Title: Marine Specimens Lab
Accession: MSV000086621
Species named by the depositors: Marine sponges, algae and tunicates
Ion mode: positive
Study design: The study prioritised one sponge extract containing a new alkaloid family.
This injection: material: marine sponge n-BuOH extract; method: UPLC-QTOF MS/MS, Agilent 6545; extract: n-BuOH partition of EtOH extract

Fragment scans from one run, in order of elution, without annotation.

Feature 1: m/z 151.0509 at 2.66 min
idx,MZ,abundance %
1,50.984,100
2,77.990,75
3,68.007,40
4,95.996,16
5,54.978,16
6,95.014,14
7,123.007,11
8,53.002,10
9,123.990,10
10,78.995,8
11,51.981,7
12,69.984,7
13,80.004,5
14,96.990,5

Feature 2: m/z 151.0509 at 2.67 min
idx,MZ,abundance %
1,50.983,100
2,77.989,89
3,68.007,75
4,54.978,57
5,123.985,48
6,95.998,40
7,78.992,29
8,69.001,28
9,53.997,20
10,105.980,12
11,125.988,12
12,52.998,11
13,64.995,11
14,79.010,10

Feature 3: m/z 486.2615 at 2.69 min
idx,MZ,abundance %
1,114.017,100
2,74.027,56
3,113.008,31
4,112.001,18
5,95.037,14
6,115.019,14
7,119.037,13
8,203.121,11
9,109.052,11
10,135.065,10
11,121.049,10
12,182.973,10
13,81.024,8
14,149.077,7

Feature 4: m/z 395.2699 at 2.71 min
idx,MZ,abundance %
1,203.081,100
2,204.085,22
3,395.267,18
4,175.087,5
5,257.127,4
6,205.091,3
7,231.114,2

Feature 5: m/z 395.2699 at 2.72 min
idx,MZ,abundance %
1,203.082,100
2,395.268,22
3,204.088,20
4,257.133,3
5,175.089,2

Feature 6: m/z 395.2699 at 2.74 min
idx,MZ,abundance %
1,203.080,100
2,204.087,21
3,395.268,15
4,175.085,5
5,257.121,5
6,205.088,2

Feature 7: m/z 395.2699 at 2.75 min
idx,MZ,abundance %
1,203.027,100
2,204.030,35
3,175.031,6
4,257.078,5
5,231.059,5
6,176.030,4
7,217.040,4
8,258.061,3
9,271.085,3
10,95.036,3
11,230.044,3
12,187.078,3
13,205.043,3
14,93.023,2

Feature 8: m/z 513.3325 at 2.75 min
idx,MZ,abundance %
1,454.214,100
2,220.041,48
3,262.018,37
4,264.031,35
5,455.216,33
6,218.025,26
7,263.023,24
8,456.232,23
9,412.235,22
10,236.037,15
11,410.221,14
12,74.028,13
13,60.039,12
14,81.023,9

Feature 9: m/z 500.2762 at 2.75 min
idx,MZ,abundance %
1,261.992,100
2,112.001,51
3,234.968,42
4,74.027,31
5,206.938,30
6,114.018,22
7,191.126,20
8,263.000,18
9,107.036,17
10,109.052,17
11,113.010,16
12,168.961,16
13,95.038,16
14,81.024,13

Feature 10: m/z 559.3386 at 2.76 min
idx,MZ,abundance %
1,220.040,100
2,264.031,93
3,456.227,56
4,236.036,48
5,218.025,42
6,412.233,38
7,60.038,33
8,192.010,32
9,221.042,30
10,265.034,29
11,246.019,24
12,457.231,23
13,413.238,22
14,428.229,20

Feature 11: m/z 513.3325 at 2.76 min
idx,MZ,abundance %
1,454.211,100
2,262.016,52
3,455.215,50
4,263.021,43
5,264.034,31
6,220.041,27
7,219.031,19
8,456.224,18
9,410.221,18
10,218.026,18
11,236.036,17
12,192.008,14
13,244.004,14
14,74.026,14

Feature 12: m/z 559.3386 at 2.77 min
idx,MZ,abundance %
1,220.044,100
2,264.034,54
3,95.039,47
4,456.227,42
5,192.012,41
6,412.236,37
7,236.038,32
8,218.025,28
9,221.049,27
10,107.036,24
11,60.039,24
12,191.125,24
13,384.199,20
14,246.021,19

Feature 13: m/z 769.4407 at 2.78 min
idx,MZ,abundance %
1,203.974,100
2,378.156,66
3,187.979,33
4,379.159,16
5,396.164,7
6,204.976,7
7,188.985,3
8,175.979,3
9,397.172,2

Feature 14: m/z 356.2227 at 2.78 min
idx,MZ,abundance %
1,138.004,100
2,119.035,66
3,165.998,63
4,180.011,42
5,152.018,33
6,81.024,18
7,167.000,18
8,107.036,17
9,139.007,14
10,105.020,12
11,135.063,12
12,106.999,11
13,165.013,11
14,83.040,10

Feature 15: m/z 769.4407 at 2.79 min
idx,MZ,abundance %
1,203.973,100
2,378.155,60
3,187.976,33
4,379.155,15
5,204.976,10
6,396.164,7
7,380.160,3
8,216.012,3
9,201.990,3
10,175.974,3

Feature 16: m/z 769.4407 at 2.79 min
idx,MZ,abundance %
1,204.026,100
2,378.203,53
3,188.030,20
4,379.208,14
5,205.029,10
6,189.033,7
7,396.214,6
8,202.048,4

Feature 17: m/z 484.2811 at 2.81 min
idx,MZ,abundance %
1,114.016,100
2,95.038,89
3,74.028,80
4,248.010,59
5,107.037,44
6,191.125,43
7,109.053,43
8,220.017,36
9,177.995,34
10,121.050,30
11,135.066,26
12,192.961,21
13,69.027,15
14,83.039,14

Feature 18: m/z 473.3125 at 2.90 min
idx,MZ,abundance %
1,86.014,100
2,70.022,31
3,102.016,29
4,68.006,26
5,110.021,20
6,95.037,13
7,191.126,12
8,204.012,12
9,58.024,9
10,176.016,8
11,135.065,8
12,130.044,7
13,218.028,7
14,136.064,7

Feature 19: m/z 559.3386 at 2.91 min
idx,MZ,abundance %
1,220.042,100
2,264.032,59
3,236.036,39
4,218.028,37
5,95.036,29
6,191.124,25
7,412.236,22
8,60.039,21
9,192.009,20
10,265.037,18
11,456.234,15
12,246.023,14
13,221.048,13
14,222.055,11

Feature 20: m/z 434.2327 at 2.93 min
idx,MZ,abundance %
1,216.031,100
2,188.036,61
3,244.060,22
4,217.033,17
5,258.076,15
6,175.148,10
7,95.088,7
8,145.027,7
9,218.044,7
10,114.070,6
11,190.170,5
12,189.036,5
13,245.067,5
14,230.044,5

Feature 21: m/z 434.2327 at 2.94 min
idx,MZ,abundance %
1,215.975,100
2,187.980,89
3,216.979,25
4,175.094,16
5,258.021,15
6,244.006,15
7,159.987,10
8,119.035,9
9,188.982,8
10,245.034,6
11,107.036,6
12,149.086,5
13,190.118,5
14,144.976,5

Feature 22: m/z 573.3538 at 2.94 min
idx,MZ,abundance %
1,482.212,100
2,464.199,96
3,465.199,47
4,483.213,37
5,496.227,24
6,286.015,20
7,438.216,19
8,484.217,11
9,466.204,11
10,420.205,11
11,439.217,9
12,287.029,9
13,497.230,8
14,524.273,7

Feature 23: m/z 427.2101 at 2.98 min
idx,MZ,abundance %
1,235.055,100
2,203.986,90
3,72.037,82
4,69.026,73
5,58.023,63
6,178.000,54
7,160.987,53
8,165.037,53
9,150.039,49
10,119.034,47
11,242.054,47
12,187.090,46
13,220.024,44
14,165.961,42

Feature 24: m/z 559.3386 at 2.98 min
idx,MZ,abundance %
1,220.042,100
2,264.032,66
3,236.037,50
4,218.025,43
5,412.236,30
6,95.039,29
7,191.125,27
8,192.012,25
9,458.237,24
10,265.038,22
11,221.054,22
12,222.061,21
13,109.050,18
14,456.230,18

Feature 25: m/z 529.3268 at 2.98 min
idx,MZ,abundance %
1,186.057,100
2,60.039,60
3,191.125,42
4,95.038,36
5,338.092,32
6,280.028,27
7,278.011,23
8,107.037,22
9,151.979,20
10,187.060,20
11,234.018,18
12,337.084,18
13,119.034,15
14,245.992,15

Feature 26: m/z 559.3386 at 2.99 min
idx,MZ,abundance %
1,220.042,100
2,264.033,76
3,95.038,61
4,236.038,51
5,60.039,32
6,191.129,30
7,218.027,30
8,192.009,28
9,456.222,25
10,151.981,24
11,265.040,23
12,221.046,23
13,219.035,18
14,412.234,17

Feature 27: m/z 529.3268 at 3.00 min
idx,MZ,abundance %
1,186.057,100
2,60.039,64
3,191.122,48
4,135.067,36
5,278.012,27
6,95.036,24
7,151.985,23
8,280.025,23
9,234.018,20
10,338.092,18
11,81.023,15
12,109.053,15
13,220.015,13
14,153.997,12

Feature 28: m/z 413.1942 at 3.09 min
idx,MZ,abundance %
1,95.039,100
2,121.052,38
3,93.020,35
4,72.036,35
5,153.994,32
6,204.008,30
7,260.113,26
8,215.046,26
9,91.007,25
10,194.022,24
11,67.010,23
12,98.994,23
13,224.072,23
14,312.178,23

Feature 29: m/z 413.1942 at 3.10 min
idx,MZ,abundance %
1,95.037,100
2,208.040,47
3,81.023,43
4,121.051,40
5,165.994,35
6,135.064,34
7,150.996,33
8,107.036,31
9,151.980,31
10,153.995,27
11,176.999,26
12,161.998,23
13,236.070,23
14,152.987,23

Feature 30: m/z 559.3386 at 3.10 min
idx,MZ,abundance %
1,220.043,100
2,264.032,57
3,236.038,47
4,60.040,32
5,191.126,30
6,95.038,29
7,412.236,27
8,218.028,25
9,456.228,25
10,265.039,24
11,221.049,20
12,222.056,19
13,128.018,18
14,192.009,16

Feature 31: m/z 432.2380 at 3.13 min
idx,MZ,abundance %
1,193.990,100
2,163.980,97
3,239.996,97
4,95.037,96
5,87.991,64
6,177.996,57
7,69.025,56
8,54.977,54
9,205.015,47
10,191.006,46
11,123.065,46
12,152.986,41
13,196.003,41
14,55.013,39

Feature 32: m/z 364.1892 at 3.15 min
idx,MZ,abundance %
1,174.001,100
2,119.073,42
3,95.071,33
4,147.017,33
5,163.134,32
6,96.076,17
7,123.102,16
8,107.076,13
9,179.038,11
10,144.089,11
11,203.034,10
12,100.061,10
13,120.074,9
14,131.068,9

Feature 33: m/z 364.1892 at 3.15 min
idx,MZ,abundance %
1,174.011,100
2,174.084,40
3,175.015,36
4,228.058,28
5,121.095,26
6,209.957,24
7,81.065,21
8,242.069,19
9,137.132,13
10,232.056,13
11,157.040,10
12,174.044,9
13,135.109,8
14,67.050,8

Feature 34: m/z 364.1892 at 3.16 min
idx,MZ,abundance %
1,173.964,100
2,121.054,18
3,109.017,15
4,71.043,15
5,105.026,14
6,57.030,14
7,93.026,14
8,163.097,13
9,214.033,13
10,263.036,13
11,119.034,13
12,67.011,12
13,266.116,10
14,117.024,10

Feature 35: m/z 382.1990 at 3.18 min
idx,MZ,abundance %
1,194.053,100
2,65.977,73
3,194.075,58
4,79.010,56
5,368.164,56
6,207.070,55
7,124.970,54
8,283.040,46
9,119.038,45
10,175.981,45
11,95.040,45
12,195.013,45
13,68.006,43
14,325.092,42

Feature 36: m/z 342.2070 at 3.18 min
idx,MZ,abundance %
1,151.981,100
2,123.989,98
3,119.037,76
4,190.031,35
5,200.014,30
6,172.022,29
7,81.025,27
8,126.004,25
9,69.027,24
10,95.038,23
11,218.022,23
12,173.004,20
13,124.993,20
14,107.034,18

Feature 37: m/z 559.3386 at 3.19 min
idx,MZ,abundance %
1,220.040,100
2,236.036,70
3,264.032,64
4,191.125,62
5,221.043,52
6,60.039,45
7,95.039,32
8,412.232,31
9,265.031,30
10,246.023,29
11,218.025,27
12,222.055,26
13,410.213,25
14,192.127,25

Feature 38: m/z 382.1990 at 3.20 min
idx,MZ,abundance %
1,119.035,100
2,176.995,91
3,190.992,86
4,97.053,85
5,55.014,76
6,69.028,61
7,163.009,60
8,175.979,56
9,191.120,54
10,189.998,48
11,189.032,48
12,95.037,47
13,188.012,43
14,177.998,41

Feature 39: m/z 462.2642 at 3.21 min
idx,MZ,abundance %
1,215.976,100
2,187.981,48
3,258.021,48
4,175.095,26
5,216.979,20
6,244.005,17
7,107.036,16
8,119.037,14
9,190.119,14
10,259.024,13
11,216.007,10
12,163.097,10
13,229.989,10
14,121.051,8

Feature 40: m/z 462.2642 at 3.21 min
idx,MZ,abundance %
1,215.975,100
2,187.980,64
3,258.021,35
4,216.977,26
5,175.094,23
6,163.095,20
7,244.004,18
8,188.980,15
9,190.115,12
10,271.013,12
11,119.036,11
12,149.077,10
13,69.026,10
14,176.096,8

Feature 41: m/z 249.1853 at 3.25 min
idx,MZ,abundance %
1,105.022,100
2,119.035,75
3,55.014,69
4,91.010,60
5,79.009,58
6,81.024,54
7,133.050,51
8,93.024,48
9,69.026,47
10,107.037,41
11,121.051,32
12,76.993,26
13,82.027,16
14,95.037,15

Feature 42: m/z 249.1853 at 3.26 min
idx,MZ,abundance %
1,55.014,100
2,119.036,67
3,105.022,56
4,69.026,53
5,107.036,44
6,81.024,37
7,91.005,36
8,93.026,26
9,79.010,20
10,67.010,20
11,147.064,17
12,95.039,15
13,122.052,14
14,121.049,13

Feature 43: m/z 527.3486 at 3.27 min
idx,MZ,abundance %
1,468.231,100
2,469.234,41
3,276.031,21
4,424.236,17
5,277.039,12
6,258.019,12
7,440.235,9
8,278.044,7
9,470.234,6
10,204.012,5
11,232.041,5
12,95.036,5
13,396.203,5
14,203.001,4

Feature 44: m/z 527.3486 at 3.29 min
idx,MZ,abundance %
1,468.232,100
2,469.233,55
3,277.043,24
4,424.235,22
5,95.037,16
6,81.024,13
7,425.237,12
8,276.036,10
9,248.033,9
10,233.052,9
11,396.202,8
12,470.236,8
13,205.019,5
14,258.019,5

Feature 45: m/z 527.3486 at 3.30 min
idx,MZ,abundance %
1,468.277,100
2,469.278,37
3,277.094,25
4,424.284,20
5,276.085,18
6,441.280,12
7,425.287,8
8,232.095,8
9,440.280,8
10,233.108,7
11,258.075,7
12,470.282,7
13,206.076,7
14,119.085,7

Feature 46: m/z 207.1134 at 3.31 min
idx,MZ,abundance %
1,123.990,100
2,57.028,71
3,123.004,48
4,68.008,48
5,50.984,37
6,150.994,35
7,80.006,34
8,95.013,31
9,80.999,30
10,95.999,26
11,136.010,24
12,81.027,21
13,124.011,21
14,54.980,19

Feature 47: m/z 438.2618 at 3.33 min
idx,MZ,abundance %
1,230.025,100
2,231.026,13
3,246.018,12
4,218.022,10
5,58.024,7
6,256.037,7
7,176.013,5
8,163.094,5
9,150.972,4
10,121.047,4
11,232.030,4
12,204.994,4
13,284.071,4
14,385.148,3

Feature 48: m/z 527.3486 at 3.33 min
idx,MZ,abundance %
1,468.229,100
2,469.231,31
3,277.038,19
4,424.238,12
5,276.032,12
6,470.229,11
7,233.049,10
8,278.043,8
9,258.019,8
10,425.241,7
11,440.227,7
12,232.040,7
13,234.052,6
14,396.202,6

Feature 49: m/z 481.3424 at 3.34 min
idx,MZ,abundance %
1,463.288,100
2,464.289,54
3,289.098,17
4,203.027,14
5,465.292,12
6,290.103,9
7,219.022,7
8,202.016,5
9,377.182,5
10,293.090,4
11,339.144,4
12,119.048,4
13,291.106,3
14,449.266,3

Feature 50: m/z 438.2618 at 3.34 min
idx,MZ,abundance %
1,230.076,100
2,231.079,37
3,218.080,13
4,175.143,11
5,246.069,11
6,213.119,9
7,250.110,9
8,210.094,9
9,95.081,9
10,151.074,8
11,259.110,8
12,311.381,7
13,393.245,7
14,244.108,7

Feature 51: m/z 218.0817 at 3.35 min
idx,MZ,abundance %
1,91.006,100
2,76.993,72
3,115.003,37
4,121.015,25
5,93.023,22
6,154.998,19
7,127.002,18
8,117.016,17
9,156.998,15
10,92.012,14
11,130.012,13
12,105.020,12
13,144.029,12
14,67.012,11

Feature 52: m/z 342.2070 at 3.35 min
idx,MZ,abundance %
1,119.034,100
2,123.989,94
3,190.032,87
4,151.979,64
5,145.010,46
6,95.037,38
7,134.041,28
8,218.024,27
9,69.025,27
10,76.993,26
11,121.014,26
12,130.993,23
13,144.028,21
14,127.003,20

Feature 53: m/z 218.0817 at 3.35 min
idx,MZ,abundance %
1,91.007,100
2,76.992,92
3,115.004,48
4,52.961,47
5,127.006,30
6,81.023,30
7,93.020,30
8,67.008,23
9,79.010,23
10,121.013,21
11,77.988,21
12,147.984,18
13,68.953,18
14,64.996,17

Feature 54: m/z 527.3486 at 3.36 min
idx,MZ,abundance %
1,468.228,100
2,469.230,47
3,277.040,30
4,276.028,13
5,440.227,12
6,424.234,12
7,278.044,11
8,233.046,11
9,258.023,9
10,95.037,8
11,470.235,8
12,232.040,6
13,425.234,6
14,441.233,5

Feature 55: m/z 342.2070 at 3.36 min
idx,MZ,abundance %
1,123.988,100
2,119.036,81
3,151.981,74
4,172.021,48
5,190.033,43
6,144.028,41
7,95.037,33
8,154.997,28
9,81.024,25
10,126.007,25
11,145.012,24
12,218.024,20
13,160.025,20
14,200.015,18

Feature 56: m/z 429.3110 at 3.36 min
idx,MZ,abundance %
1,221.074,100
2,222.077,19
3,165.013,13
4,150.998,12
5,95.038,11
6,263.120,11
7,69.026,10
8,209.075,9
9,81.024,9
10,291.122,9
11,206.064,8
12,235.091,7
13,292.116,6
14,223.093,5

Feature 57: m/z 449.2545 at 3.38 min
idx,MZ,abundance %
1,124.973,100
2,150.949,74
3,81.024,59
4,95.038,52
5,109.053,45
6,122.957,38
7,54.978,37
8,168.997,36
9,123.066,32
10,104.989,30
11,163.979,27
12,69.026,27
13,154.980,26
14,193.013,25

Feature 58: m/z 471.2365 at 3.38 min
idx,MZ,abundance %
1,278.994,100
2,260.982,19
3,279.996,11
4,86.014,5
5,70.021,4
6,116.021,3
7,214.999,3
8,110.022,2
9,280.996,2
10,102.016,2
11,250.010,2

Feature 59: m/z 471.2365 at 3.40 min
idx,MZ,abundance %
1,278.993,100
2,260.981,18
3,279.995,16
4,70.022,7
5,266.992,3
6,213.995,3
7,261.984,3
8,109.056,2
9,281.997,2
10,282.129,2

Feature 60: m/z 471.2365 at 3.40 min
idx,MZ,abundance %
1,278.995,100
2,260.981,19
3,70.020,12
4,280.003,10
5,213.990,10
6,95.037,8
7,83.038,7
8,214.995,5
9,280.994,5
10,145.051,4
11,108.038,4
12,220.984,4
13,192.131,4
14,233.949,4

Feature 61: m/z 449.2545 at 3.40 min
idx,MZ,abundance %
1,124.973,100
2,150.951,88
3,81.025,68
4,122.957,64
5,95.037,54
6,192.011,40
7,126.985,36
8,55.013,33
9,54.978,30
10,191.011,29
11,178.947,28
12,204.035,27
13,82.030,25
14,104.988,25

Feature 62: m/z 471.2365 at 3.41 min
idx,MZ,abundance %
1,278.996,100
2,279.996,16
3,68.008,10
4,70.021,9
5,86.013,8
6,240.049,7
7,95.036,7
8,213.989,6
9,260.983,6
10,125.025,5
11,261.037,5
12,186.001,5
13,86.052,5
14,114.019,4

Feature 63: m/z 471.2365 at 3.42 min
idx,MZ,abundance %
1,278.993,100
2,86.014,28
3,260.987,23
4,279.992,21
5,70.024,14
6,256.067,12
7,121.011,11
8,191.130,10
9,112.035,9
10,204.005,9
11,309.064,8
12,68.991,8
13,206.906,8
14,128.029,8

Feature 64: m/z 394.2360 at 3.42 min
idx,MZ,abundance %
1,203.025,100
2,207.061,42
3,203.000,36
4,201.991,31
5,204.027,27
6,128.967,22
7,109.050,21
8,175.037,20
9,379.182,18
10,91.007,15
11,197.077,15
12,93.024,14
13,96.047,13
14,189.998,12

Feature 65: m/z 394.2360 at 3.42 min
idx,MZ,abundance %
1,203.026,100
2,207.056,65
3,135.065,40
4,204.033,34
5,217.045,24
6,69.026,23
7,174.967,22
8,119.034,21
9,121.047,21
10,214.062,18
11,110.049,16
12,205.011,16
13,379.178,16
14,150.013,15

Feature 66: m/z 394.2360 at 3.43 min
idx,MZ,abundance %
1,203.025,100
2,207.056,36
3,150.995,19
4,242.026,17
5,201.995,16
6,95.037,15
7,69.027,13
8,379.175,13
9,119.037,12
10,255.051,12
11,205.030,11
12,204.031,11
13,189.108,10
14,202.999,9

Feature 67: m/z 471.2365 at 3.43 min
idx,MZ,abundance %
1,278.992,100
2,70.023,67
3,260.981,24
4,204.006,20
5,86.014,15
6,135.068,14
7,116.019,14
8,84.997,11
9,205.986,11
10,247.015,11
11,214.996,10
12,279.995,10
13,287.080,10
14,110.023,9

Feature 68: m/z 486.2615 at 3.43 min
idx,MZ,abundance %
1,278.025,100
2,294.019,51
3,70.020,29
4,279.024,27
5,72.037,21
6,88.066,18
7,191.121,18
8,152.998,17
9,84.008,15
10,239.000,14
11,292.040,14
12,229.016,12
13,163.093,12
14,191.049,11

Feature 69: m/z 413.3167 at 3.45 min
idx,MZ,abundance %
1,221.074,100
2,150.997,45
3,222.076,18
4,123.989,6
5,152.000,6
6,95.037,3
7,135.066,3
8,109.051,3
9,69.026,3
10,191.121,3
11,165.010,2
12,149.081,2
13,107.035,2

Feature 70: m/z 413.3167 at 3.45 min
idx,MZ,abundance %
1,221.074,100
2,150.998,39
3,222.077,15
4,81.024,4
5,235.089,3
6,152.001,3
7,123.987,3
8,71.039,3
9,223.082,3
10,191.127,2
11,95.035,2

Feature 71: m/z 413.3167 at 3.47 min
idx,MZ,abundance %
1,221.131,100
2,151.053,29
3,222.134,20
4,124.040,4
5,95.088,3
6,123.058,3
7,152.051,3
8,109.105,3

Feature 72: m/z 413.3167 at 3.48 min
idx,MZ,abundance %
1,221.074,100
2,150.997,33
3,222.076,12
4,135.062,5
5,223.081,5
6,123.989,5
7,123.008,3
8,151.996,3
9,165.014,3
10,109.052,3
11,57.029,3
12,231.065,2
13,204.043,2

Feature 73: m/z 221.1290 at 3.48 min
idx,MZ,abundance %
1,123.987,100
2,68.006,46
3,123.004,34
4,111.987,29
5,80.003,27
6,95.996,24
7,151.983,23
8,124.987,22
9,52.998,19
10,55.014,18
11,137.964,18
12,150.997,15
13,95.011,15
14,139.984,14

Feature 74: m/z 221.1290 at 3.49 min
idx,MZ,abundance %
1,123.987,100
2,123.004,44
3,68.005,43
4,95.012,34
5,50.983,30
6,77.989,29
7,68.954,26
8,95.996,25
9,139.982,21
10,80.003,20
11,133.971,19
12,57.027,18
13,93.981,16
14,79.000,16

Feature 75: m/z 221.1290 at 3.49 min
idx,MZ,abundance %
1,57.029,100
2,123.988,88
3,123.006,80
4,151.000,45
5,139.983,32
6,107.997,29
7,122.983,29
8,69.985,26
9,68.008,24
10,52.999,23
11,66.998,22
12,96.015,17
13,80.004,17
14,111.989,17

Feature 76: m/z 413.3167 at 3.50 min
idx,MZ,abundance %
1,221.074,100
2,150.996,33
3,222.076,18
4,95.035,8
5,152.000,4
6,123.989,4
7,163.979,4
8,107.036,3
9,222.055,3
10,203.022,3
11,96.036,3
12,191.129,3
13,193.015,2
14,187.026,2

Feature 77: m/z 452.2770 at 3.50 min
idx,MZ,abundance %
1,244.038,100
2,260.035,31
3,70.021,31
4,245.041,23
5,163.091,18
6,258.050,14
7,410.212,10
8,311.086,10
9,86.012,9
10,150.998,9
11,248.038,8
12,193.965,8
13,173.999,7
14,284.067,7

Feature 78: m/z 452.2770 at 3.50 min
idx,MZ,abundance %
1,244.038,100
2,260.032,21
3,70.023,14
4,232.036,13
5,245.047,12
6,198.118,8
7,163.089,7
8,95.037,7
9,258.058,6
10,161.003,6
11,121.047,5
12,112.044,5
13,263.042,5
14,229.009,5

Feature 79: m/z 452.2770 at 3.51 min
idx,MZ,abundance %
1,244.039,100
2,260.034,31
3,70.022,29
4,258.056,28
5,232.037,13
6,232.049,12
7,201.994,11
8,245.045,10
9,396.209,9
10,248.045,9
11,192.116,8
12,104.059,8
13,179.057,8
14,128.015,7

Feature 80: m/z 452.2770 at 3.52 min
idx,MZ,abundance %
1,244.039,100
2,245.043,16
3,260.030,16
4,70.019,16
5,260.042,13
6,261.032,12
7,81.020,9
8,258.049,9
9,178.941,8
10,274.050,7
11,195.963,7
12,204.014,7
13,269.018,6
14,247.978,6

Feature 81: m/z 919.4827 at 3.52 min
idx,MZ,abundance %
1,471.191,100
2,472.195,28
3,278.993,11
4,260.982,6
5,473.199,4

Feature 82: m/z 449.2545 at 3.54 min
idx,MZ,abundance %
1,178.944,100
2,95.037,95
3,192.959,80
4,81.025,72
5,69.026,37
6,137.083,35
7,109.052,33
8,307.118,30
9,206.973,26
10,191.125,26
11,173.005,26
12,219.009,25
13,93.022,25
14,123.066,24

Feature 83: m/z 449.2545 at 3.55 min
idx,MZ,abundance %
1,192.958,100
2,178.942,56
3,109.050,49
4,81.024,48
5,244.036,45
6,95.038,41
7,121.048,36
8,121.014,35
9,137.081,34
10,228.992,33
11,188.962,29
12,134.954,21
13,118.999,21
14,187.016,21

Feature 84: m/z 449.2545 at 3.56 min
idx,MZ,abundance %
1,178.944,100
2,192.960,82
3,95.039,51
4,109.052,50
5,191.126,44
6,123.066,39
7,133.049,38
8,174.983,38
9,179.943,35
10,69.027,30
11,244.043,28
12,195.056,26
13,121.050,25
14,134.957,25

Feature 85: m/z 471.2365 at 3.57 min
idx,MZ,abundance %
1,261.035,100
2,262.037,17
3,70.066,17
4,279.045,12
5,86.062,9
6,263.049,7
7,95.084,6
8,204.061,6
9,110.067,5
10,109.097,5
11,166.046,5
12,215.049,4
13,247.027,4
14,280.057,4

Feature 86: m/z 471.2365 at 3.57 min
idx,MZ,abundance %
1,260.982,100
2,278.990,13
3,261.985,13
4,70.022,12
5,86.014,12
6,130.046,8
7,138.984,6
8,146.057,6
9,68.006,5
10,159.975,5
11,84.040,5
12,84.008,5
13,135.060,5
14,102.021,4

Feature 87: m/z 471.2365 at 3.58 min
idx,MZ,abundance %
1,260.984,100
2,70.022,12
3,278.994,11
4,261.983,6
5,172.930,6
6,220.005,6
7,116.018,6
8,115.997,5
9,135.065,4
10,246.967,4
11,102.018,4
12,68.952,4
13,102.027,4
14,132.028,4

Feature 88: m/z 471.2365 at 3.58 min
idx,MZ,abundance %
1,260.983,100
2,261.982,14
3,70.022,12
4,86.013,12
5,278.991,8
6,57.028,8
7,213.989,7
8,110.024,7
9,220.004,6
10,109.050,5
11,218.969,4
12,278.133,4
13,279.997,4
14,68.006,4

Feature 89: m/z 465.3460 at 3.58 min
idx,MZ,abundance %
1,273.106,100
2,204.036,26
3,203.027,23
4,186.971,23
5,274.104,19
6,104.058,17
7,275.047,14
8,217.007,13
9,150.001,12
10,233.053,11
11,199.066,11
12,420.151,11
13,245.109,11
14,248.018,10

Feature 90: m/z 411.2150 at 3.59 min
idx,MZ,abundance %
1,221.074,100
2,150.998,15
3,222.076,12
4,119.036,9
5,135.065,5
6,123.989,4
7,81.024,4
8,69.026,3
9,95.037,3
10,121.049,2
11,204.016,2
12,120.036,2
13,191.124,2
14,107.029,2

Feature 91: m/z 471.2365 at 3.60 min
idx,MZ,abundance %
1,260.981,100
2,70.021,21
3,278.995,18
4,261.987,14
5,86.012,14
6,68.004,10
7,204.012,7
8,72.036,5
9,84.033,5
10,282.003,5
11,123.066,5
12,282.037,5
13,60.013,4
14,246.961,4
